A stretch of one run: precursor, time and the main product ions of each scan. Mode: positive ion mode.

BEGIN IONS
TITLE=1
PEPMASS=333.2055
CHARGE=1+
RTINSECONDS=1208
149.018 100
150.153 96
200.217 8
215.247 10
216.125 15
224.075 7
255.268 32
255.997 79
260.134 10
270.317 14
274.260 50
275.088 9
287.912 7
289.090 7
291.915 18
292.929 15
300.218 10
315.848 13
END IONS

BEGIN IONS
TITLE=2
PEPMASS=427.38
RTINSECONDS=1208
129.059 20
148.954 9
205.149 4
268.982 100
282.775 7
287.112 30
299.184 4
301.145 10
315.084 5
343.167 3
381.216 6
390.702 19
392.145 5
397.661 9
407.202 4
409.133 23
410.272 16
418.818 12
END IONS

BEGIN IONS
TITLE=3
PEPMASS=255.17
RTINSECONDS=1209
87.925 58
118.967 13
134.985 10
143.010 9
149.049 13
155.110 9
156.989 18
169.073 14
171.030 32
185.063 18
195.103 20
197.125 100
199.120 26
211.059 75
212.057 28
213.121 100
227.184 15
237.104 59
END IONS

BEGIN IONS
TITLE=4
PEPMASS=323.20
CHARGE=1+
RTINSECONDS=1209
169.128 3
186.939 14
195.218 3
233.210 5
251.050 100
269.172 40
277.088 4
287.003 35
303.953 4
305.080 58
END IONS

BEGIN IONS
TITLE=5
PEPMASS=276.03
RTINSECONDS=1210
135.001 19
147.091 43
161.042 57
173.009 21
176.217 30
185.143 35
187.207 25
193.979 27
197.206 27
215.204 37
219.068 39
230.252 22
233.068 41
248.295 37
252.881 26
257.217 100
258.098 86
259.259 96
END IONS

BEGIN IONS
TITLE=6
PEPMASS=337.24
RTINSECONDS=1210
187.201 7
203.074 7
209.106 12
211.201 9
221.188 10
235.044 10
245.235 9
247.215 14
249.112 16
253.131 9
254.153 6
281.079 16
301.240 66
304.856 20
305.735 16
318.827 22
319.385 100
328.109 8
END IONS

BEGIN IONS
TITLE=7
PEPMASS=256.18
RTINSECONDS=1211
87.915 21
130.163 33
169.006 13
172.195 19
186.215 13
193.955 15
197.100 48
198.103 100
199.116 21
200.114 26
202.114 13
211.260 53
212.145 63
213.175 82
214.117 71
214.852 19
237.188 42
238.219 67
END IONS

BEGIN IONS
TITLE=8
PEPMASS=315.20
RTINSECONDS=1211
128.990 8
133.090 8
185.131 6
198.210 4
201.017 8
206.983 13
233.196 5
241.000 52
255.194 35
269.235 9
279.172 9
282.961 14
285.112 7
286.955 5
291.737 8
297.143 100
298.036 8
306.680 10
END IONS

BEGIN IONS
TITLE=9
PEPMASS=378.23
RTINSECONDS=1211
133.063 8
144.985 15
146.936 23
148.006 46
202.997 22
213.228 64
231.083 100
249.000 8
284.235 5
286.147 5
289.063 17
295.939 6
332.835 13
336.996 20
341.885 5
359.418 5
360.118 46
361.171 55
END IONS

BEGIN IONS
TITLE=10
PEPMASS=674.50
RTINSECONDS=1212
226.884 4
233.023 35
291.044 37
348.791 13
406.954 3
425.198 6
459.012 11
513.262 29
540.969 6
542.050 7
558.717 21
568.197 4
575.085 8
599.531 4
632.400 9
655.465 16
656.595 39
657.348 100
END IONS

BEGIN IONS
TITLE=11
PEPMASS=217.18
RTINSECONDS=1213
80.947 12
115.116 17
129.033 21
133.079 9
134.996 9
147.071 15
155.199 21
156.147 8
159.005 9
161.155 29
162.868 9
171.958 11
173.109 15
174.964 100
175.898 56
184.990 41
199.195 60
200.166 24
END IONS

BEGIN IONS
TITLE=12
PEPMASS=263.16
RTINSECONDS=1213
116.914 6
119.032 15
130.979 9
132.984 9
148.957 6
181.089 7
183.144 7
199.252 62
201.205 7
203.105 13
207.080 18
209.123 17
216.967 30
221.126 8
227.214 31
234.993 6
242.190 19
245.044 100
END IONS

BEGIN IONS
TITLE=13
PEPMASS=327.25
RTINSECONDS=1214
153.079 7
199.139 5
217.160 19
229.142 10
233.176 8
235.098 39
237.134 7
250.986 8
252.943 8
256.841 6
268.842 4
271.144 7
280.993 12
282.130 6
285.101 7
286.172 12
309.246 100
317.798 7
END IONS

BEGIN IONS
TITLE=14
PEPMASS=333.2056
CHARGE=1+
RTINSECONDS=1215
149.098 11
199.058 7
205.041 21
216.901 7
220.991 8
222.992 12
227.123 12
245.179 8
247.211 11
253.292 8
259.142 8
263.197 14
276.837 10
281.289 10
289.035 7
294.949 7
299.106 41
317.112 100
END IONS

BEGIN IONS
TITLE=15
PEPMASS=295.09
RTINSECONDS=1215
200.991 100
201.899 6
217.037 19
234.956 4
277.108 17
END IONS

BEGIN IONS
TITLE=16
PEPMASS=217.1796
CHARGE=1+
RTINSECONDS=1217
111.970 24
115.088 14
130.117 50
133.961 6
135.055 14
147.939 6
156.058 14
158.074 32
161.910 12
162.813 12
174.204 6
175.881 26
176.840 100
186.025 12
187.075 8
190.036 17
200.098 94
201.113 46
END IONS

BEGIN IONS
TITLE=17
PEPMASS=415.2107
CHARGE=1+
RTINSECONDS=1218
116.993 4
118.999 100
126.979 11
132.995 28
144.949 6
151.098 7
247.080 9
251.261 6
258.947 7
276.953 27
279.085 10
295.061 47
397.125 13
END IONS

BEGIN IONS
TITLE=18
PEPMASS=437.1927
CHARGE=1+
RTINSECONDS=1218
215.071 7
239.032 4
243.191 3
303.090 100
304.029 14
339.136 8
377.109 4
391.099 28
392.121 9
407.208 8
418.189 7
419.232 32
423.241 4
END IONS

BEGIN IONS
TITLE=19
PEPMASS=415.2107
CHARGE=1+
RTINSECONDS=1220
117.084 3
119.021 100
119.928 45
127.063 10
132.966 23
134.069 4
151.177 6
218.030 3
246.996 6
259.109 5
260.091 4
277.002 12
278.044 7
280.139 3
295.036 31
296.263 26
397.350 5
398.236 11
END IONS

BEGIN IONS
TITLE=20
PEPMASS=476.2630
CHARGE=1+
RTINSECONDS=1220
323.159 6
333.808 9
364.247 9
391.395 8
394.168 8
410.393 7
414.912 65
416.284 5
419.091 5
431.147 7
431.941 100
435.208 5
439.981 8
440.984 12
457.257 15
458.019 99
458.947 7
467.018 25
END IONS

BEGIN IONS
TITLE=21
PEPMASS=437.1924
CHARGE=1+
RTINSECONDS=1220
303.098 100
304.303 20
392.025 6
407.052 14
420.136 3
END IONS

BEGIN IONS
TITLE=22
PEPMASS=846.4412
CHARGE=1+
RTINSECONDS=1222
421.510 50
431.782 14
432.833 4
538.062 31
789.483 100
829.070 38
END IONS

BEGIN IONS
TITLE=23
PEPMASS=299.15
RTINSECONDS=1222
129.014 8
135.026 36
147.030 10
164.934 100
173.005 5
183.017 8
185.083 4
199.096 4
205.126 3
225.089 6
237.095 3
239.180 11
242.995 4
253.051 5
257.070 4
263.090 20
281.152 35
END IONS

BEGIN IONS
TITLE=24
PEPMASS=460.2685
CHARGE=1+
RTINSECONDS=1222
295.126 4
296.067 7
297.134 5
399.282 4
415.172 12
416.163 100
417.108 64
END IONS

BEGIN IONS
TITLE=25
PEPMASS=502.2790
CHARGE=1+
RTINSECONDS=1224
295.120 13
317.132 5
397.288 15
415.117 100
441.422 5
456.377 4
472.136 4
479.202 4
484.563 5
END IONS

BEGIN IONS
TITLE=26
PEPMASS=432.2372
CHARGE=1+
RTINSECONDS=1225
232.966 3
300.165 40
300.736 8
367.229 86
399.231 3
416.061 6
417.028 100
END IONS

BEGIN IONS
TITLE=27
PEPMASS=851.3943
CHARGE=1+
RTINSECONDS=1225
437.504 100
438.420 40
656.287 10
754.619 14
784.485 24
808.556 46
END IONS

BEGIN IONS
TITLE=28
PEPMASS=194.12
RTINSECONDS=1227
134.877 10
151.846 3
152.875 27
166.020 100
179.036 23
END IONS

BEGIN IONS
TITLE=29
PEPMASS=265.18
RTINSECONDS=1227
99.965 5
134.975 4
149.139 8
159.101 7
161.126 9
167.091 4
177.097 33
183.076 5
191.075 6
201.243 3
215.255 4
219.247 5
229.061 13
247.075 100
END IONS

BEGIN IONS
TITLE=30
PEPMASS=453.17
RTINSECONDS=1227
213.118 21
255.088 55
267.077 55
294.921 20
300.010 31
330.819 20
347.310 24
356.187 31
374.269 23
380.254 45
395.151 20
407.008 36
410.911 100
411.415 40
417.341 56
434.302 28
434.823 53
435.443 26
END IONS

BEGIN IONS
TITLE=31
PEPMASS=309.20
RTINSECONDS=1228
117.090 6
136.038 5
146.943 7
219.121 9
233.228 10
237.252 5
251.205 5
251.918 5
253.965 4
259.089 6
262.920 24
267.007 12
267.968 15
273.284 6
277.213 11
290.199 7
291.134 100
291.856 23
END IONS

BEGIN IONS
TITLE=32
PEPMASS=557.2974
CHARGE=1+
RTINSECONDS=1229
238.997 6
313.280 37
331.065 100
337.038 8
341.370 7
369.176 13
375.338 7
437.031 6
459.714 6
511.081 19
521.097 76
525.268 14
527.029 6
528.810 10
537.798 6
538.540 9
539.246 22
540.339 20
END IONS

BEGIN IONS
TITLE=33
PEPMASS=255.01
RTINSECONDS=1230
87.885 100
109.060 6
130.061 16
135.009 4
149.174 4
171.151 6
197.107 5
199.153 8
203.174 3
210.113 4
211.155 14
212.968 11
219.107 3
226.112 3
236.170 5
237.084 38
238.158 4
END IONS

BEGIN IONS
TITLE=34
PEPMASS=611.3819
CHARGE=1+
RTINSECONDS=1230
307.156 16
324.711 4
325.239 100
342.721 10
END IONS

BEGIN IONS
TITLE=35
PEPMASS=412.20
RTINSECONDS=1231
185.158 22
232.865 21
260.780 19
287.137 29
291.214 26
311.323 14
331.080 13
348.176 15
349.149 13
350.230 16
366.168 17
366.764 22
367.381 23
370.184 93
375.810 27
394.081 100
395.033 43
397.914 21
END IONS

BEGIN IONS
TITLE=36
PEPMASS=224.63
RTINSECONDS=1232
82.999 3
99.969 53
143.191 9
164.911 26
166.076 3
176.908 12
177.934 100
182.992 45
183.990 7
192.077 4
197.238 6
200.910 7
206.166 6
212.225 5
213.103 6
END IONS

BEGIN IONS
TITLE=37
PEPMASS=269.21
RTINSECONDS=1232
107.087 6
155.119 6
171.060 15
223.240 11
233.157 7
251.084 100
END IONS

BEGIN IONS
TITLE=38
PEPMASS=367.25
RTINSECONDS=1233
199.002 3
212.068 5
217.221 5
220.988 5
244.160 6
255.259 5
267.039 9
286.161 4
314.229 4
317.130 6
321.230 4
324.952 6
326.168 57
331.176 100
348.376 5
349.170 45
349.971 12
END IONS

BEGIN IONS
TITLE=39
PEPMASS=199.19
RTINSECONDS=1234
82.956 8
96.090 11
96.927 28
97.915 14
107.069 7
109.046 10
111.090 22
121.134 9
122.093 8
124.984 8
129.028 8
143.111 10
156.975 9
157.909 100
163.166 10
171.050 11
178.137 26
181.106 65
END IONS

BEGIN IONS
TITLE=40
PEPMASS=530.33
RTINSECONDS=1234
181.235 10
211.794 3
259.183 6
351.185 39
410.283 3
428.838 8
444.821 8
447.032 3
473.141 21
474.204 5
485.253 5
488.784 4
494.421 13
495.293 100
510.054 9
511.042 4
511.809 11
512.938 54
END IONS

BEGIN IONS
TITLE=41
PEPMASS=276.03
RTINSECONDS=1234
146.939 65
159.005 30
160.970 23
169.981 46
183.148 10
188.079 35
195.002 44
199.108 12
204.906 10
206.078 12
222.016 17
232.175 11
234.854 100
240.238 12
243.201 12
257.015 42
257.976 44
259.140 31
END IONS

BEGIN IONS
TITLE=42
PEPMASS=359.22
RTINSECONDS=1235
165.093 5
197.220 5
219.046 6
231.207 5
233.127 11
255.311 6
276.216 15
279.161 4
281.212 7
287.233 4
297.143 5
317.121 5
318.131 23
321.054 4
323.258 20
329.333 5
341.086 100
342.178 5
END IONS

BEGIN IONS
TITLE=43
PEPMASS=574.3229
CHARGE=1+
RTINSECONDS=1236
243.156 9
313.129 3
318.937 26
319.866 30
321.053 15
330.201 8
331.237 5
336.875 4
352.149 5
375.258 9
446.223 8
452.925 5
529.835 3
536.240 4
539.203 26
555.280 7
556.009 46
556.965 100
END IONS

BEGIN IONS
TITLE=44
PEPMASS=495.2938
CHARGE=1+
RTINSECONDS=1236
171.186 72
185.080 56
197.248 45
241.212 69
253.122 33
259.211 28
271.154 30
277.208 31
333.080 46
338.089 28
339.149 53
375.305 30
415.433 36
432.975 24
435.315 27
437.388 32
477.286 100
486.257 63
END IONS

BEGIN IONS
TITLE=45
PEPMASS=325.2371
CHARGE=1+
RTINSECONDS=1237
155.004 100
196.987 9
223.227 15
233.163 7
251.101 36
268.185 8
269.107 37
307.145 8
END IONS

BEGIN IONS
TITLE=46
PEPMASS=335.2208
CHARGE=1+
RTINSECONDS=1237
113.040 5
149.074 13
163.136 4
171.032 9
177.019 4
197.012 6
204.841 16
207.147 3
239.239 5
258.831 5
276.808 7
279.348 4
281.171 25
289.273 14
293.367 13
299.242 75
303.729 4
317.085 100
END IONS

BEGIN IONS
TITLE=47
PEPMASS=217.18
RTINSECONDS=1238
121.023 10
127.044 29
129.131 22
143.112 11
149.005 9
156.902 37
159.055 12
161.116 17
173.112 11
174.837 66
176.047 62
181.092 9
185.175 36
189.243 15
199.155 100
199.889 14
201.948 9
205.020 15
END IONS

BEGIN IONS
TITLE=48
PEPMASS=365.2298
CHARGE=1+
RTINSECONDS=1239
197.194 8
209.153 13
226.026 5
261.204 8
266.283 8
282.178 10
291.223 43
306.201 10
307.234 10
311.330 10
316.260 18
319.087 6
320.742 17
323.820 39
347.093 100
347.701 5
348.367 7
350.125 5
END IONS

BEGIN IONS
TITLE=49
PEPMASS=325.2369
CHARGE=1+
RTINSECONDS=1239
139.106 3
142.088 3
155.053 100
155.987 89
197.075 6
198.065 4
223.128 7
224.179 31
234.156 5
251.007 11
252.121 45
269.139 5
270.284 18
END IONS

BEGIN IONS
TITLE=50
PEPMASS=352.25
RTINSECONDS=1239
162.044 16
205.094 32
213.208 14
223.056 19
224.978 20
233.114 11
253.175 15
259.219 12
260.307 15
272.014 13
292.307 16
299.024 62
307.050 14
308.364 17
317.152 100
323.694 13
334.312 85
335.238 24
END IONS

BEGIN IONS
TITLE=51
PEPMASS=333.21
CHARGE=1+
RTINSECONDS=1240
148.982 4
159.092 5
187.048 4
191.868 4
205.151 20
223.213 7
237.249 5
241.206 10
251.207 8
273.042 7
279.254 5
288.115 4
297.248 18
301.326 6
305.085 4
315.227 100
316.305 6
333.210 7
END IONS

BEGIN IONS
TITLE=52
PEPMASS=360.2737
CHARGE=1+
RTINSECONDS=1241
133.959 4
173.066 4
197.234 5
198.088 4
200.140 11
213.061 5
214.821 3
254.233 6
272.224 6
278.186 23
297.086 5
307.230 4
315.253 4
318.857 39
323.904 6
332.032 3
342.156 100
END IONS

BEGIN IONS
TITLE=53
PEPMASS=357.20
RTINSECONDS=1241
136.903 5
155.134 8
179.012 15
204.081 8
233.256 10
239.223 12
245.038 27
259.117 21
269.064 8
275.009 64
289.152 6
297.164 7
300.372 8
311.982 10
325.384 13
328.341 6
329.996 13
339.215 100
END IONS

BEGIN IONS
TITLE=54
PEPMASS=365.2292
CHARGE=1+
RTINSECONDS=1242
156.181 17
166.151 12
173.156 11
184.970 18
247.237 13
252.226 14
284.302 59
288.994 21
291.237 100
292.301 34
302.750 16
307.074 18
337.735 100
347.182 59
348.146 92
349.089 28
356.698 12
357.826 26
END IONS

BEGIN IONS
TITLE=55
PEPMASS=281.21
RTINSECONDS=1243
107.065 3
119.085 4
134.134 4
136.927 4
170.156 3
174.936 5
197.102 3
203.092 10
221.124 7
240.061 6
244.917 6
249.290 7
251.225 3
253.196 12
263.102 100
265.050 4
END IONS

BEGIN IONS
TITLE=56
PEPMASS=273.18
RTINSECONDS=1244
118.980 4
149.094 4
159.101 7
167.111 11
185.197 5
193.031 5
194.984 13
201.041 5
211.068 22
213.103 30
215.142 10
217.110 4
223.262 5
227.075 5
227.878 100
231.103 7
237.214 19
255.213 72
END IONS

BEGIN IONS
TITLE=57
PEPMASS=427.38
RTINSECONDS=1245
129.007 8
269.045 33
287.202 12
381.107 100
409.376 5
END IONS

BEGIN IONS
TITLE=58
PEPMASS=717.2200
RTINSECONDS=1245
207.048 25
247.081 5
265.029 100
305.057 9
392.180 6
453.066 32
471.084 4
493.248 42
559.573 6
604.036 5
659.069 28
675.403 6
END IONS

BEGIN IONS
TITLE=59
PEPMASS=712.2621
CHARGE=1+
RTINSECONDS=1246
265.217 28
412.732 10
434.320 10
514.292 5
549.047 4
576.116 4
616.129 6
618.996 52
635.116 6
654.547 4
676.201 9
676.750 100
677.331 62
694.349 14
END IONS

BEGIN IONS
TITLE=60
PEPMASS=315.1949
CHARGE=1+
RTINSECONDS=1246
149.131 21
185.098 7
209.063 15
241.300 16
243.010 25
251.070 5
252.174 9
252.922 13
255.121 50
259.021 16
261.100 8
270.173 5
272.184 11
279.211 6
283.053 8
287.087 14
297.106 100
306.174 20
END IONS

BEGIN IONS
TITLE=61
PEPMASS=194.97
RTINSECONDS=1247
133.057 5
134.975 24
135.988 4
138.088 4
151.160 8
153.014 8
153.888 88
165.989 100
167.182 16
177.042 14
179.096 13
180.178 3
END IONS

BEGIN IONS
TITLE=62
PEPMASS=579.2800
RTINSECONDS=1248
264.171 3
300.154 5
323.339 9
327.177 6
341.062 4
353.261 100
387.948 3
473.076 4
492.406 4
496.354 5
500.216 4
525.333 3
540.244 15
541.219 6
561.500 23
END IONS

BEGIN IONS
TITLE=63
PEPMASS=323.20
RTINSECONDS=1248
143.174 4
150.034 4
174.950 3
197.151 5
206.982 4
222.229 3
233.178 3
238.218 6
245.198 4
251.266 44
269.012 9
280.004 3
282.349 13
287.212 16
300.034 3
305.066 100
END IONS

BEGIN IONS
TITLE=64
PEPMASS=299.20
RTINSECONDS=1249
164.974 5
183.102 6
197.195 12
199.098 9
211.056 7
215.049 15
227.096 4
229.206 6
239.090 24
243.019 6
253.289 12
254.052 5
257.145 5
263.118 23
267.103 5
270.999 7
281.157 100
282.343 7
END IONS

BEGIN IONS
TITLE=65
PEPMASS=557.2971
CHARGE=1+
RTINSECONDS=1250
238.845 22
257.147 23
276.168 17
313.244 85
331.143 44
398.214 11
407.831 17
454.389 33
459.196 9
474.343 14
497.205 32
510.894 53
514.872 12
521.107 8
524.442 9
539.125 100
539.797 35
547.952 16
END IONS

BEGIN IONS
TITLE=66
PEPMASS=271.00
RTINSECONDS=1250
106.911 17
108.045 4
165.824 3
225.894 100
253.162 11
END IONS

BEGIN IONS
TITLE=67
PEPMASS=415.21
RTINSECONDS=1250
118.963 100
132.868 32
246.874 21
251.261 19
259.120 24
266.322 14
277.086 39
279.347 15
295.110 37
301.307 19
302.376 19
325.153 13
329.363 16
347.043 38
369.089 32
383.177 18
397.137 68
406.061 19
END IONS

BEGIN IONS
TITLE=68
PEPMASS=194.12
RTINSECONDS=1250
57.948 4
99.892 4
134.859 35
151.988 9
152.835 77
166.021 100
170.823 3
172.890 4
175.953 5
177.084 3
179.071 19
END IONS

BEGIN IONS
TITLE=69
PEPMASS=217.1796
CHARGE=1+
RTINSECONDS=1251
144.922 12
149.956 5
150.910 4
162.200 3
176.929 27
190.081 9
200.088 100
201.000 18
END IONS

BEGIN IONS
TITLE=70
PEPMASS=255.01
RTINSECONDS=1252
87.882 62
108.913 4
130.106 7
132.965 5
134.875 3
141.100 5
169.145 3
171.051 3
184.995 7
195.067 8
197.125 16
199.053 16
209.185 3
211.129 37
212.030 8
213.138 16
219.066 5
237.092 100
END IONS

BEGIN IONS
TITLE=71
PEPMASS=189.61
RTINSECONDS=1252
62.911 7
76.948 5
94.871 7
100.097 3
110.943 11
117.095 4
128.957 13
133.111 8
144.993 3
145.994 4
147.049 31
147.969 30
148.993 35
156.966 46
159.149 13
169.006 100
171.072 25
173.115 7
END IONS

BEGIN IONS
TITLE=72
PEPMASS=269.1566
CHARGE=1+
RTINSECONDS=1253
106.944 100
161.084 3
195.100 11
213.174 4
215.128 5
233.156 4
251.094 34
END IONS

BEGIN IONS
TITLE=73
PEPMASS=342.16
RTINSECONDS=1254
183.062 14
203.215 9
227.205 6
247.180 24
258.163 8
263.252 12
273.267 9
277.866 8
286.156 7
297.109 13
299.119 9
301.190 100
311.279 8
315.203 15
320.328 9
321.677 13
323.327 58
324.212 61
END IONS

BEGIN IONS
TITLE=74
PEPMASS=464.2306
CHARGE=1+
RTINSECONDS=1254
187.137 27
310.153 100
313.342 27
322.095 60
348.655 34
356.273 29
361.331 32
365.819 35
381.257 63
382.346 65
385.334 24
390.111 35
395.377 33
418.706 69
423.058 26
427.408 36
445.439 26
446.289 78
END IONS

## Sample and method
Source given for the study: sea water
Instrument: TSQ Vantage (Thermo Scientific)
Method: reverse phase LC, TSQ Vantage SRM, ESI
Setting: coastal bay, surface water
Material: surface seawater
Dataset: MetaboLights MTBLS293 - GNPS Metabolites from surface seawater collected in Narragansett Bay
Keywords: sea water
